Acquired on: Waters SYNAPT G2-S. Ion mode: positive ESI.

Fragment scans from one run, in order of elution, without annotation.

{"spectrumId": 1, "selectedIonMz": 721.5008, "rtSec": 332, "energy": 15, "peakList": [[109.1051, 34], [125.0007, 31], [147.0681, 66], [187.1505, 28], [241.7604, 29], [247.1340, 45], [253.0486, 32], [269.1389, 29], [287.2099, 45], [302.9348, 28], [310.2554, 35], [313.2784, 31], [315.2646, 83], [321.1827, 28], [343.8111, 54], [470.3975, 35], [481.6738, 49], [506.8060, 77], [539.9510, 40], [541.2609, 86], [548.1467, 51], [581.0875, 35], [590.4205, 43], [598.3697, 29], [607.0801, 52], [623.0089, 54], [663.3708, 29], [663.4892, 31], [672.6253, 60], [677.1342, 35], [690.8768, 66], [696.2941, 29], [696.6208, 52], [702.4496, 35], [719.4125, 40], [721.5024, 100]]}

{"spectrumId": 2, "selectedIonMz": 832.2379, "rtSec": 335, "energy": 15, "peakList": [[147.0666, 24], [149.0447, 4], [207.0302, 15], [208.0295, 4], [221.0841, 45], [222.0850, 12], [225.0428, 4], [266.9994, 33], [267.9954, 5], [268.9986, 7], [281.0459, 20], [281.0537, 44], [282.0535, 14], [283.0477, 5], [283.0552, 4], [299.0620, 4], [324.9888, 7], [326.9653, 11], [327.9597, 5], [341.0146, 17], [341.0231, 6], [342.0194, 9], [355.0690, 100], [356.0649, 25], [356.0715, 12], [357.0619, 10], [357.0696, 7], [400.9822, 7], [415.0388, 11], [416.0333, 6], [429.0888, 11], [430.0896, 5], [431.0874, 4], [832.2338, 10], [832.2458, 8]]}

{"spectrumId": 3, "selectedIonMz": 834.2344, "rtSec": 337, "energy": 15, "peakList": [[147.0661, 35], [149.0469, 17], [207.0322, 23], [221.0837, 95], [222.0843, 16], [266.9990, 36], [268.0025, 11], [268.9784, 10], [268.9954, 12], [281.0506, 71], [281.0573, 18], [282.0497, 49], [283.0494, 21], [284.0444, 9], [295.1035, 9], [327.9746, 9], [328.9642, 9], [341.0204, 25], [342.0191, 17], [343.0139, 13], [343.0239, 14], [355.0697, 100], [356.0676, 72], [357.0663, 78], [358.0639, 13], [400.9850, 9], [415.0357, 15], [416.0268, 8], [417.0351, 17], [429.0869, 11], [431.0858, 13], [503.1007, 8], [505.1028, 12], [704.3625, 8], [834.2236, 10], [834.2444, 21]]}

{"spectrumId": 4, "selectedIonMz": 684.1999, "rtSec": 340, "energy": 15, "peakList": [[147.0620, 5], [147.0660, 11], [207.0316, 29], [221.0842, 31], [222.0865, 6], [266.9992, 13], [267.9996, 5], [281.0519, 32], [282.0510, 6], [324.9819, 11], [341.0162, 100], [342.0122, 8], [342.0225, 8], [343.0188, 7], [355.0709, 12], [355.0789, 4], [356.0708, 6], [400.9813, 11], [429.0878, 26], [430.0882, 14], [431.0802, 4]]}

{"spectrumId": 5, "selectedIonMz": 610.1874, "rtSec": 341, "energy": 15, "peakList": [[124.1557, 53], [131.0321, 8], [147.0644, 19], [147.0685, 13], [149.0453, 23], [193.0368, 8], [193.0490, 23], [207.0308, 13], [221.0873, 52], [222.0872, 27], [223.0854, 9], [226.0645, 12], [266.9979, 72], [267.9995, 20], [268.9956, 26], [269.0030, 8], [269.0752, 6], [281.0438, 25], [281.0509, 60], [282.0414, 9], [282.0498, 8], [283.1409, 7], [326.9659, 18], [327.0795, 11], [355.0697, 100], [356.0717, 42], [357.0700, 32], [358.0663, 8], [400.9835, 51], [401.0473, 8], [401.9835, 18], [402.9912, 8], [415.0372, 8], [446.3234, 16], [497.2699, 7], [506.4734, 6]]}

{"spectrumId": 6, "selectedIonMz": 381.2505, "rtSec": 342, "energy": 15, "peakList": [[108.8920, 10], [117.8983, 10], [125.8509, 10], [128.0871, 11], [142.0244, 10], [150.1278, 10], [157.1002, 10], [175.0950, 10], [176.8784, 11], [185.9580, 9], [240.2267, 19], [240.2343, 14], [242.1623, 11], [244.9754, 9], [246.9395, 10], [249.8534, 11], [263.2639, 9], [268.2083, 9], [273.3332, 100], [279.1919, 10], [280.1791, 12], [284.9895, 12], [288.7527, 10], [308.0583, 12], [310.2164, 11], [321.2335, 9], [323.2442, 15], [323.3130, 9], [325.3243, 13], [340.0124, 9], [341.0156, 16], [341.8980, 10], [342.0103, 9], [354.2842, 14], [370.3640, 20], [379.3505, 12]]}

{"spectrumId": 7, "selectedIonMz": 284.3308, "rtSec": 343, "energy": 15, "peakList": [[112.0751, 4], [122.0977, 2], [123.0914, 5], [132.0709, 2], [143.0874, 2], [146.1032, 3], [149.1147, 3], [166.9453, 2], [184.1711, 3], [186.1179, 3], [190.1451, 5], [191.1467, 4], [193.1199, 3], [198.1234, 3], [200.1457, 2], [209.1335, 3], [229.1058, 3], [240.2244, 3], [240.2292, 4], [243.9316, 2], [244.1150, 3], [244.1848, 6], [267.9963, 3], [284.3304, 100]]}

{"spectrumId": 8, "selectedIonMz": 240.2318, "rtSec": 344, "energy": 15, "peakList": [[109.0307, 45], [114.1174, 76], [119.9957, 50], [120.0815, 66], [121.0727, 42], [121.0775, 70], [121.0985, 50], [123.0443, 100], [123.0784, 39], [125.0181, 53], [133.0143, 47], [136.1072, 76], [139.1607, 50], [145.0809, 63], [153.0566, 42], [157.0707, 61], [159.1051, 39], [167.0707, 58], [171.1091, 50], [172.0791, 50], [183.0663, 58], [187.1132, 55], [195.1457, 39], [208.0337, 37], [208.0857, 68], [215.1751, 50], [224.0790, 39]]}

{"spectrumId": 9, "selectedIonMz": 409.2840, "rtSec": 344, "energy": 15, "peakList": [[110.1038, 7], [132.0789, 10], [133.0992, 11], [133.1046, 6], [134.0978, 11], [137.8177, 8], [145.1040, 8], [147.0771, 100], [154.0891, 32], [169.1315, 21], [193.0381, 14], [194.0855, 14], [198.1472, 12], [200.2045, 9], [211.2079, 8], [225.1270, 10], [225.2187, 10], [229.0926, 13], [232.1576, 10], [265.2487, 13], [267.1624, 7], [268.2549, 5], [268.2635, 35], [278.1538, 9], [287.1024, 20], [308.1739, 9], [309.2974, 11], [311.0085, 7], [326.9265, 8], [352.2215, 8], [368.2687, 8], [376.1825, 9], [384.2682, 8], [384.3592, 12], [392.3268, 19], [409.2800, 11]]}

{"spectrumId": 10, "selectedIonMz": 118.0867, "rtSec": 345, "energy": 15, "peakList": [[118.0839, 100]]}

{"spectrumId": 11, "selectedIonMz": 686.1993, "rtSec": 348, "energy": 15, "peakList": [[144.9264, 12], [147.0640, 16], [147.0697, 12], [160.9071, 15], [207.0326, 84], [208.0317, 17], [221.0829, 59], [221.0885, 20], [222.0834, 12], [223.0828, 13], [266.9946, 30], [268.0021, 19], [268.9904, 13], [268.9975, 24], [281.0497, 37], [282.0495, 11], [283.0469, 14], [341.0093, 26], [341.0185, 85], [341.0286, 15], [342.0163, 39], [342.0259, 16], [343.0145, 100], [355.0720, 17], [356.0664, 14], [356.0760, 18], [357.0703, 24], [358.0672, 12], [429.0910, 14], [430.0884, 46], [430.2966, 17], [431.0743, 16], [431.0823, 29], [431.0915, 22], [432.0829, 26], [686.2066, 12]]}

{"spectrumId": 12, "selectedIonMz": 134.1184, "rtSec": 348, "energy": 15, "peakList": [[103.4748, 66], [119.0366, 76], [131.6692, 100], [134.1202, 72]]}

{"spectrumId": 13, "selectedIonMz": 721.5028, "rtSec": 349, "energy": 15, "peakList": [[137.1002, 55], [168.1080, 24], [182.1155, 25], [260.8401, 49], [267.0071, 32], [319.8994, 36], [326.2039, 29], [355.8576, 25], [400.9009, 27], [407.7086, 27], [412.8134, 56], [422.2028, 34], [427.4148, 35], [463.2807, 25], [485.9218, 25], [519.0226, 39], [525.4246, 38], [554.6866, 25], [560.2866, 28], [563.0294, 41], [568.0931, 32], [591.3614, 25], [604.9323, 29], [650.4819, 39], [650.8331, 25], [663.3894, 28], [663.7819, 22], [676.5477, 36], [680.5709, 27], [686.0957, 38], [700.7305, 24], [704.7280, 31], [707.5791, 50], [710.8564, 27], [714.4879, 48], [721.4993, 100]]}

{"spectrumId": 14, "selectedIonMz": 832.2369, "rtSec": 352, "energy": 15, "peakList": [[108.0530, 9], [147.0660, 22], [207.0295, 14], [221.0855, 67], [222.0836, 13], [223.0816, 5], [266.9983, 61], [267.9980, 17], [281.0509, 82], [282.0518, 25], [283.0490, 6], [326.9669, 8], [341.0193, 30], [343.0126, 4], [343.0215, 4], [355.0693, 100], [356.0718, 38], [357.0663, 9], [357.0736, 7], [400.9842, 10], [401.9822, 5], [402.9852, 6], [415.0395, 10], [416.0366, 10], [429.0862, 8], [503.1057, 8], [504.1071, 6], [832.2385, 15]]}

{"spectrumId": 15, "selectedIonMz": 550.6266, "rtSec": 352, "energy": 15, "peakList": [[110.1050, 2], [135.0821, 3], [157.1078, 4], [176.8715, 3], [186.1070, 11], [208.0843, 3], [209.0920, 3], [219.0815, 3], [222.0650, 4], [236.8891, 2], [237.0874, 3], [238.1000, 3], [247.0775, 11], [248.0747, 3], [248.0820, 2], [263.0657, 4], [263.0710, 12], [265.0840, 18], [266.0901, 3], [291.0598, 4], [291.0668, 11], [291.6885, 3], [292.0713, 3], [298.3451, 12], [298.3571, 4], [327.0729, 4], [337.1589, 2], [362.1435, 4], [430.1148, 6], [509.2834, 7], [509.3070, 3], [510.2897, 4], [534.2811, 17], [535.2751, 4], [535.2922, 4], [550.6283, 100]]}

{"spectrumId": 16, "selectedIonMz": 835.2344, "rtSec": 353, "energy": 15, "peakList": [[147.0658, 34], [149.0612, 18], [149.0658, 25], [221.0847, 100], [222.0850, 35], [223.0756, 18], [223.0840, 51], [224.0836, 16], [267.0026, 32], [268.0017, 40], [268.9954, 25], [281.0437, 35], [281.0525, 82], [282.0503, 38], [283.0438, 30], [283.0508, 40], [283.0572, 33], [284.0519, 16], [326.9767, 27], [341.0124, 30], [343.0091, 31], [355.0688, 76], [356.0730, 78], [357.0627, 96], [357.0717, 71], [358.0748, 29], [415.0393, 19], [417.0432, 20], [429.0872, 26], [430.0894, 19], [453.2119, 18], [562.8420, 16], [563.4921, 23], [565.4763, 17], [808.5679, 22], [835.2368, 26]]}

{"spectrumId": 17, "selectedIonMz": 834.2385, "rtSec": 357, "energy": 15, "peakList": [[147.0647, 21], [207.0316, 13], [209.0295, 6], [221.0791, 19], [221.0853, 24], [222.0841, 11], [223.0805, 13], [224.0840, 6], [225.0407, 5], [262.9751, 6], [266.9926, 11], [267.0001, 25], [267.9973, 14], [281.0417, 12], [281.0511, 57], [282.0508, 38], [283.0483, 33], [284.0460, 8], [326.9664, 9], [341.0131, 18], [341.0233, 7], [342.0198, 7], [343.0133, 10], [355.0682, 100], [356.0699, 46], [357.0660, 54], [358.0663, 8], [402.9821, 8], [406.1270, 6], [415.0398, 9], [417.0306, 8], [429.0801, 6], [429.0904, 6], [431.0803, 10], [504.1131, 11], [834.2278, 15]]}

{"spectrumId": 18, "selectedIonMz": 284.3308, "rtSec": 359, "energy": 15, "peakList": [[107.9670, 4], [110.0092, 4], [118.9690, 6], [124.0704, 3], [127.0903, 5], [133.1025, 3], [134.0462, 5], [144.1330, 3], [152.0330, 3], [164.0952, 3], [167.1158, 4], [173.8947, 5], [176.1304, 5], [184.2097, 4], [184.9460, 3], [186.1279, 4], [187.0978, 4], [197.8689, 3], [198.0887, 4], [198.1958, 3], [203.1013, 7], [204.0418, 4], [206.9022, 4], [208.9801, 4], [209.1085, 4], [209.2659, 3], [230.2439, 4], [233.8573, 5], [234.2385, 3], [238.9515, 5], [253.9461, 7], [258.7720, 3], [258.9048, 4], [263.7608, 5], [265.0522, 3], [284.3311, 100]]}

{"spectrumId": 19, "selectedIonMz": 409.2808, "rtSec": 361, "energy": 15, "peakList": [[107.0583, 60], [108.0820, 38], [133.0667, 67], [142.0712, 33], [160.9039, 44], [174.1151, 42], [182.1009, 44], [191.1074, 51], [199.1508, 44], [204.1699, 49], [212.0719, 44], [235.0251, 64], [236.8914, 51], [246.2256, 36], [251.0452, 76], [263.1242, 100], [263.1516, 53], [268.2683, 96], [276.8854, 71], [286.2285, 33], [311.2928, 80], [311.7968, 62], [316.1223, 80], [326.1575, 42], [331.2421, 36], [332.2235, 49], [332.8152, 40], [337.1244, 42], [339.0647, 82], [351.1605, 80], [355.2429, 53], [363.1461, 36], [369.1327, 64], [369.1897, 42], [376.7487, 51], [384.2006, 53]]}

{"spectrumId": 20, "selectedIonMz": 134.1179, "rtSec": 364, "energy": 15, "peakList": [[109.0899, 100], [119.4008, 68]]}

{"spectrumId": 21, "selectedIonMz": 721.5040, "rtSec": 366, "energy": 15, "peakList": [[109.1029, 35], [114.8945, 35], [144.9274, 45], [176.8721, 26], [176.8767, 69], [191.1407, 39], [218.1053, 81], [331.7504, 34], [332.7993, 29], [355.2766, 44], [382.3874, 35], [397.8259, 29], [398.7607, 53], [399.9914, 47], [440.3704, 26], [455.0490, 35], [489.3088, 56], [535.5185, 47], [591.3613, 31], [600.4200, 31], [608.3602, 44], [622.3020, 29], [626.7726, 32], [633.3141, 32], [636.3195, 100], [656.2738, 32], [660.2338, 37], [664.4467, 60], [664.4954, 34], [697.3539, 34], [702.6786, 32], [703.5781, 27], [705.4669, 65], [710.8845, 44], [718.2350, 53], [721.5040, 71]]}

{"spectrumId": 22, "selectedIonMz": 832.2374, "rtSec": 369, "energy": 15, "peakList": [[147.0616, 6], [147.0668, 27], [207.0305, 24], [221.0839, 45], [222.0849, 5], [266.9975, 53], [267.9990, 9], [269.0008, 5], [281.0516, 77], [282.0479, 16], [283.0431, 4], [283.0520, 13], [299.0603, 5], [324.9854, 5], [326.9626, 16], [341.0195, 42], [342.0135, 7], [348.3902, 5], [355.0699, 100], [355.3299, 4], [356.0658, 14], [357.0595, 6], [357.0658, 13], [357.0746, 7], [400.9838, 10], [400.9993, 5], [408.8132, 7], [413.0228, 7], [415.0368, 16], [416.0332, 11], [417.0263, 4], [429.0894, 13], [430.0919, 8], [431.0799, 5], [830.1306, 5], [832.2362, 22]]}

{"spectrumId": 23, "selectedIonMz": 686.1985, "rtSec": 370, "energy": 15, "peakList": [[147.0674, 28], [149.0450, 8], [149.0618, 7], [207.0310, 19], [207.0376, 11], [208.0330, 19], [209.0292, 18], [221.0842, 48], [223.0818, 17], [225.0421, 12], [266.9907, 10], [267.0001, 37], [267.0085, 9], [268.0000, 18], [269.0103, 10], [281.0518, 17], [282.0482, 16], [341.0147, 100], [342.0123, 35], [342.0221, 20], [343.0184, 63], [355.0670, 12], [356.0676, 25], [356.0770, 8], [357.0731, 18], [365.1133, 9], [402.9842, 14], [429.0895, 17], [430.0902, 28], [431.0851, 39], [432.0313, 7], [432.0856, 9], [535.2955, 11], [545.3171, 7], [560.0266, 7], [686.2067, 9]]}

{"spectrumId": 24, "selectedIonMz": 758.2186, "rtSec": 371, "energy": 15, "peakList": [[147.0663, 20], [149.0477, 8], [207.0329, 18], [208.0301, 8], [221.0853, 32], [266.9990, 8], [268.0022, 4], [281.0507, 100], [282.0515, 25], [283.0530, 15], [324.9916, 4], [326.9656, 18], [326.9760, 4], [341.0179, 47], [342.0105, 5], [342.0183, 7], [343.0128, 8], [355.0653, 4], [355.0738, 11], [400.9816, 5], [415.0303, 14], [416.0370, 5], [429.0792, 6], [429.0897, 13], [430.0841, 5], [487.7364, 5], [503.1040, 10], [590.8959, 10], [758.2151, 13]]}

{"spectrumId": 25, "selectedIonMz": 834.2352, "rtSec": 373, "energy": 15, "peakList": [[101.0949, 28], [147.0645, 30], [207.0279, 7], [207.0336, 8], [221.0859, 63], [223.0793, 11], [223.0852, 11], [266.9995, 29], [268.9915, 10], [281.0442, 20], [281.0515, 69], [282.0522, 36], [283.0505, 51], [284.0482, 8], [326.9589, 12], [326.9662, 14], [328.9611, 9], [341.0111, 11], [341.0217, 14], [342.0194, 22], [343.0147, 12], [355.0625, 27], [355.0694, 100], [356.0687, 45], [357.0644, 31], [358.0639, 8], [401.9855, 9], [415.0421, 12], [417.0414, 8], [423.2228, 10], [429.0895, 14], [432.0886, 7], [505.1036, 8], [707.0177, 8], [834.2234, 17], [834.2443, 17]]}

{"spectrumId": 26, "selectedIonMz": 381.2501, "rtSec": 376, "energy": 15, "peakList": [[110.0953, 15], [134.8582, 14], [156.1345, 12], [171.0826, 13], [174.0749, 30], [176.9553, 16], [182.1362, 17], [188.0980, 21], [190.1446, 23], [210.0855, 13], [220.1346, 18], [228.1374, 18], [240.2317, 100], [241.2347, 13], [254.2574, 17], [264.1320, 15], [267.1615, 23], [288.2710, 16], [294.2022, 13], [295.1214, 11], [296.2852, 12], [302.0625, 14], [303.2310, 12], [310.3080, 29], [319.1147, 12], [322.3132, 12], [323.8831, 26], [324.3286, 24], [336.7531, 13], [338.2660, 15], [341.0212, 50], [344.0706, 16], [345.2730, 22], [363.2964, 11], [370.1912, 12], [381.2552, 20]]}

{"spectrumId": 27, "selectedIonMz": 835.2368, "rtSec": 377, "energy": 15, "peakList": [[148.0644, 23], [158.1194, 18], [207.0280, 11], [207.0340, 24], [221.0838, 52], [223.0780, 17], [266.9962, 36], [267.0051, 40], [268.0020, 21], [268.9988, 39], [281.0499, 97], [282.0439, 15], [282.0545, 19], [283.0455, 58], [283.0645, 14], [284.0465, 15], [326.2750, 12], [326.9654, 13], [341.0165, 25], [342.0180, 31], [355.0698, 100], [356.0713, 52], [357.0722, 71], [358.0648, 26], [360.0717, 11], [392.1671, 11], [400.9831, 17], [416.0388, 26], [469.2273, 17], [513.6227, 12], [636.3985, 12], [700.1292, 14], [738.9566, 14], [792.5156, 11], [819.4427, 15], [835.2362, 19]]}

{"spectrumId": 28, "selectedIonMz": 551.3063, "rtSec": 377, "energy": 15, "peakList": [[156.1815, 8], [191.0812, 10], [201.0664, 8], [207.0824, 15], [219.0863, 8], [237.0932, 20], [247.0709, 21], [247.0762, 24], [263.0703, 39], [265.0847, 56], [266.0881, 11], [291.0608, 49], [291.0743, 12], [291.0819, 8], [292.0642, 8], [292.0715, 12], [298.3482, 28], [299.2791, 8], [324.6520, 10], [326.2946, 8], [327.0769, 11], [336.2670, 8], [404.1537, 31], [421.1828, 19], [421.1938, 10], [465.2040, 10], [485.8568, 9], [494.2445, 19], [509.2892, 40], [510.2896, 16], [517.2656, 20], [533.3554, 10], [533.4705, 9], [534.2838, 12], [535.2758, 8], [551.3113, 100]]}

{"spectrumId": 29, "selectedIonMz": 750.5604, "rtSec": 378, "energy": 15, "peakList": [[107.0830, 1], [109.1021, 1], [114.8891, 1], [135.1173, 1], [137.1286, 2], [162.9048, 2], [164.1331, 1], [168.0757, 2], [222.1072, 1], [225.8815, 1], [227.1943, 1], [278.2035, 1], [324.3276, 1], [365.9421, 1], [374.9310, 2], [413.2461, 1], [418.3588, 1], [422.3969, 1], [451.2513, 1], [472.0572, 2], [489.0573, 1], [510.8617, 1], [520.7266, 1], [541.0944, 1], [581.1335, 1], [632.8114, 1], [669.1930, 1], [687.6982, 1], [690.3787, 1], [692.6742, 1], [710.1458, 1], [723.6375, 1], [725.4872, 1], [731.7034, 1], [736.4109, 2], [750.5608, 100]]}

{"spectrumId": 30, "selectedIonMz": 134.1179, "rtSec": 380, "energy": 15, "peakList": [[117.9003, 43], [134.1158, 100]]}

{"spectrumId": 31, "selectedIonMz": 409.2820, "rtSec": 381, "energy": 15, "peakList": [[104.0124, 28], [107.0745, 60], [112.8996, 41], [114.0416, 45], [121.0867, 33], [122.0980, 60], [124.1215, 28], [144.0266, 38], [164.1127, 28], [179.0811, 33], [195.0331, 33], [197.1579, 50], [208.2061, 33], [225.0090, 29], [229.1090, 31], [240.1536, 29], [241.1518, 47], [268.2700, 33], [278.1965, 33], [283.1648, 31], [288.1814, 55], [289.1651, 38], [306.1797, 38], [308.2223, 45], [308.7193, 50], [320.8603, 36], [332.9567, 31], [352.2150, 38], [363.2630, 48], [368.2226, 29], [368.2946, 36], [369.1243, 31], [374.2850, 79], [381.2584, 36], [392.3935, 45], [409.2839, 100]]}

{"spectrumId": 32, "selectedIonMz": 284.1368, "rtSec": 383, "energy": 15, "peakList": [[116.1105, 42], [118.9035, 72], [120.0815, 43], [125.0584, 42], [130.0847, 65], [132.8862, 47], [135.8295, 37], [142.0010, 37], [144.0951, 75], [156.9601, 40], [163.0860, 46], [167.0735, 40], [177.0606, 42], [177.1158, 46], [180.1708, 40], [184.0981, 39], [190.1447, 91], [191.1467, 60], [208.0259, 46], [210.1226, 35], [211.0337, 42], [212.1439, 74], [216.8982, 53], [218.0223, 54], [220.1702, 49], [236.2430, 47], [236.8445, 46], [240.2307, 100], [251.1619, 77], [251.7703, 42], [258.1027, 63], [264.8167, 86], [266.9963, 46], [270.0799, 42], [270.1768, 39], [273.2050, 58]]}

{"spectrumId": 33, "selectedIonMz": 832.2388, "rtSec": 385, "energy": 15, "peakList": [[147.0658, 22], [207.0316, 19], [221.0831, 50], [221.0883, 12], [222.0811, 5], [225.0451, 4], [266.9998, 40], [267.9999, 8], [281.0508, 82], [281.7177, 4], [282.0475, 10], [282.0541, 9], [283.0428, 6], [283.0538, 16], [326.9708, 14], [327.9677, 14], [341.0175, 34], [342.0185, 9], [355.0685, 100], [356.0635, 9], [356.0741, 23], [357.0677, 16], [357.0776, 6], [358.0685, 6], [400.9839, 9], [401.9833, 6], [415.0390, 15], [417.0354, 5], [429.0833, 6], [429.0971, 7], [431.0868, 4], [503.0984, 8], [503.1097, 6], [565.2967, 4], [832.2314, 10]]}

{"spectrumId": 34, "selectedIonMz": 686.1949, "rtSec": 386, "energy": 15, "peakList": [[147.0608, 15], [147.0670, 31], [149.0645, 10], [207.0317, 50], [208.0337, 27], [221.0834, 41], [222.0830, 30], [223.0773, 22], [267.0011, 15], [268.0019, 15], [281.0495, 54], [282.0513, 12], [285.0105, 12], [324.9873, 12], [325.9807, 15], [326.9900, 10], [341.0189, 100], [342.0114, 26], [342.0219, 24], [343.0117, 59], [344.0132, 14], [356.0677, 11], [357.0681, 18], [359.0206, 10], [402.9742, 9], [402.9830, 17], [402.9901, 9], [429.0963, 11], [430.0815, 14], [430.0915, 15], [431.0811, 21], [431.0901, 23], [432.0874, 20], [492.0644, 9], [618.2894, 25], [665.4856, 14]]}

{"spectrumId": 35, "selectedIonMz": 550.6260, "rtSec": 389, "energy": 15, "peakList": [[131.1279, 3], [145.1898, 15], [153.0526, 4], [157.1055, 5], [187.0877, 2], [189.0698, 4], [191.0855, 6], [203.8460, 3], [209.0068, 5], [221.1310, 2], [237.0969, 4], [238.1010, 4], [247.0754, 6], [248.0742, 2], [263.0653, 9], [265.0880, 7], [291.0640, 3], [291.0707, 4], [298.3426, 5], [298.3520, 4], [299.3409, 3], [327.0717, 4], [327.0802, 6], [328.2825, 3], [334.7935, 2], [365.2029, 2], [383.1423, 3], [404.1577, 3], [415.4092, 6], [421.1871, 3], [440.2069, 2], [455.5436, 4], [509.2809, 7], [509.9804, 3], [534.2778, 7], [550.6251, 100]]}

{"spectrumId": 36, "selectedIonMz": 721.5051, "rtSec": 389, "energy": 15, "peakList": [[114.8939, 19], [121.0649, 14], [124.9974, 18], [131.9928, 19], [219.1016, 17], [270.8012, 16], [366.3799, 19], [428.7645, 17], [443.9456, 18], [463.3561, 19], [466.5087, 24], [474.7221, 27], [477.1423, 22], [478.2324, 26], [482.5663, 100], [485.3986, 16], [488.1132, 15], [490.9518, 21], [502.1968, 27], [526.9434, 18], [527.2522, 16], [533.7078, 20], [544.5826, 16], [565.7314, 26], [579.2426, 24], [595.4713, 21], [598.3766, 21], [600.7380, 19], [613.5716, 15], [618.3915, 20], [654.5945, 20], [657.4682, 33], [678.2916, 15], [678.3758, 27], [686.4849, 35], [694.4594, 24]]}

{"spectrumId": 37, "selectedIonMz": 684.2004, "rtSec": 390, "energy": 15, "peakList": [[147.0647, 17], [149.0487, 9], [207.0282, 8], [207.0345, 15], [208.0338, 6], [221.0827, 28], [222.0865, 15], [250.9647, 6], [265.0165, 6], [266.9980, 41], [267.9998, 26], [268.9894, 6], [278.3263, 6], [281.0492, 32], [324.9871, 16], [341.0160, 100], [342.0141, 36], [342.0223, 22], [343.0139, 22], [343.0251, 6], [355.0625, 7], [355.0715, 34], [356.0687, 7], [357.0662, 17], [383.0904, 6], [400.9811, 12], [401.9825, 14], [402.9819, 23], [417.0723, 7], [429.0780, 12], [429.0878, 18], [429.0979, 20], [430.0874, 25], [431.0871, 7], [628.7878, 6], [684.2016, 23]]}

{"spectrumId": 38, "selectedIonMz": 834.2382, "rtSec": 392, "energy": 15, "peakList": [[130.9530, 34], [147.0663, 22], [207.0339, 13], [221.0865, 36], [222.0835, 12], [222.0897, 21], [266.9960, 25], [267.0024, 11], [267.9998, 12], [281.0490, 51], [281.0557, 14], [282.0537, 13], [283.0487, 8], [298.3729, 10], [326.9684, 13], [327.9696, 16], [341.0172, 17], [342.0128, 12], [343.0109, 7], [343.0207, 9], [344.0163, 12], [355.0669, 100], [356.0689, 45], [357.0660, 45], [357.0775, 12], [400.9811, 8], [401.9824, 7], [415.0319, 11], [416.0338, 9], [417.0327, 9], [539.6593, 8], [577.1249, 7], [685.2117, 9], [756.8837, 8], [808.5718, 8], [834.2281, 26]]}

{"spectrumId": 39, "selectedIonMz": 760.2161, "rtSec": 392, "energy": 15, "peakList": [[147.0656, 49], [191.0027, 8], [207.0310, 37], [221.0840, 34], [222.0819, 7], [223.0820, 7], [224.0654, 7], [225.1090, 7], [265.0189, 7], [267.0031, 23], [268.0008, 9], [281.0510, 100], [282.0500, 34], [283.0472, 51], [283.0540, 11], [284.0471, 12], [326.9610, 19], [341.0152, 46], [342.0141, 30], [343.0147, 25], [343.0219, 9], [344.0171, 17], [355.0692, 13], [356.0683, 18], [357.0659, 12], [357.0754, 10], [415.0437, 9], [416.0320, 20], [417.0316, 9], [417.0392, 9], [429.0865, 9], [430.0913, 9], [479.0035, 7], [503.1096, 7], [504.1106, 11], [760.2222, 15]]}

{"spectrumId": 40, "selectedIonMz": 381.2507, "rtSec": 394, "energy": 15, "peakList": [[105.0705, 21], [109.0298, 26], [125.0951, 18], [130.0444, 31], [154.0829, 21], [169.1034, 21], [170.1555, 25], [209.1654, 20], [223.0202, 29], [225.1670, 22], [229.1944, 26], [240.2313, 43], [241.0762, 51], [241.2322, 100], [245.1626, 23], [250.1537, 16], [257.1866, 16], [267.1006, 16], [296.1144, 18], [300.2485, 19], [307.0968, 16], [322.1745, 24], [323.1945, 43], [323.2148, 22], [324.3255, 43], [325.9843, 41], [329.2434, 22], [342.0231, 16], [348.1065, 16], [354.0935, 16], [356.2987, 25]]}
